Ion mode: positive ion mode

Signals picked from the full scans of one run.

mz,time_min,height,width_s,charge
699.664,16.69,1.3e1,6,-
149.933,16.69,1.0e1,2,-
581.594,16.70,3.8e1,5,-
524.528,16.70,2.6e1,5,-
576.572,16.70,2.5e1,4,-
556.585,16.70,2.2e1,5,-
783.618,16.70,2.0e1,2,-
259.172,16.70,1.6e1,7,-
443.344,16.70,1.4e1,3,-
604.591,16.71,4.1e1,6,-
588.542,16.71,2.8e1,5,-
565.550,16.71,2.5e1,5,-
700.675,16.71,2.2e1,4,-
704.692,16.71,1.9e1,4,-
653.591,16.71,1.5e1,3,-
141.000,16.71,8.1e0,5,-
466.444,16.71,8.1e0,4,-
543.470,16.71,8.1e0,5,-
593.573,16.72,2.7e1,4,-
517.460,16.72,1.3e1,7,-
756.728,16.72,1.0e1,5,-
643.594,16.73,2.3e1,8,-
652.696,16.73,2.2e1,5,-
726.681,16.73,1.1e1,4,-
124.087,16.73,9.1e0,5,-
621.631,16.73,2.9e1,3,-
624.656,16.73,2.7e1,7,-
537.520,16.73,2.1e1,6,-
670.620,16.73,1.9e1,5,-
619.453,16.73,1.2e1,4,-
663.498,16.73,1.2e1,3,-
724.658,16.73,1.1e1,6,-
605.590,16.74,3.2e1,4,-
533.476,16.74,1.6e1,5,-
557.488,16.74,1.5e1,4,-
507.484,16.74,1.3e1,4,-
556.488,16.74,1.3e1,3,-
147.937,16.74,8.0e0,7,-
475.380,16.74,7.7e0,4,-
586.538,16.75,2.2e1,4,-
